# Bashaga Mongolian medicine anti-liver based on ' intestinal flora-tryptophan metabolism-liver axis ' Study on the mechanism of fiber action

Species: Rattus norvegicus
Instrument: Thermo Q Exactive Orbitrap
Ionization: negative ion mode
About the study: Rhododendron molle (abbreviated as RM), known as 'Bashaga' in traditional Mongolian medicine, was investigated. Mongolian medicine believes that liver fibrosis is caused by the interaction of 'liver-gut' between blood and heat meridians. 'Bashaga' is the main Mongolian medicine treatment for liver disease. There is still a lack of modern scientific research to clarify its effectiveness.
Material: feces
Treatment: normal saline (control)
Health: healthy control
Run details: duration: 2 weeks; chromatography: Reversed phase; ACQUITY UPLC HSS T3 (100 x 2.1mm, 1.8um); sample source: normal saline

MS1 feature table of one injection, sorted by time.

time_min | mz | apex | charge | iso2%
1.97 | 205.9025 | 2.3e4 | - | -
1.97 | 322.0447 | 2.0e4 | - | -
1.97 | 270.9108 | 1.9e4 | - | -
1.97 | 187.9043 | 1.9e4 | - | -
1.97 | 129.0546 | 1.8e4 | - | -
2.01 | 251.8458 | 4.2e5 | - | -
2.01 | 207.8363 | 2.3e5 | - | -
2.01 | 322.1145 | 2.1e5 | 1 | -
2.01 | 172.0607 | 1.7e5 | - | -
2.01 | 259.8777 | 1.6e5 | - | -
2.01 | 232.8585 | 1.5e5 | - | -
2.01 | 204.8632 | 1.2e5 | - | -
2.01 | 173.9254 | 1.0e5 | - | -
2.01 | 260.9943 | 8.5e4 | - | -
2.01 | 253.8428 | 7.4e4 | - | -
2.01 | 163.8460 | 7.1e4 | - | -
2.01 | 161.8489 | 6.3e4 | - | -
2.01 | 193.8149 | 6.2e4 | - | -
2.01 | 278.9924 | 5.7e4 | - | -
2.01 | 123.9009 | 5.3e4 | - | -
2.01 | 261.8752 | 5.2e4 | - | -
2.01 | 297.9827 | 4.6e4 | - | -
2.01 | 257.8565 | 4.4e4 | - | -
2.01 | 213.8826 | 4.4e4 | - | -
2.01 | 182.0452 | 4.1e4 | - | -
2.01 | 106.9425 | 3.5e4 | - | -
2.01 | 230.8744 | 3.3e4 | - | -
2.01 | 315.9218 | 3.3e4 | - | -
2.01 | 277.9846 | 3.1e4 | - | -
2.01 | 233.8433 | 2.9e4 | - | -
2.01 | 264.0025 | 2.9e4 | - | -
2.01 | 280.9927 | 2.8e4 | - | -
2.01 | 171.8653 | 2.5e4 | - | -
2.01 | 311.8520 | 2.5e4 | - | -
2.01 | 165.8432 | 2.4e4 | - | -
2.01 | 304.9841 | 2.4e4 | - | -
2.01 | 353.9136 | 2.3e4 | - | -
2.01 | 303.0053 | 2.3e4 | - | -
2.01 | 202.9285 | 2.2e4 | - | -
2.01 | 294.9747 | 2.1e4 | - | -
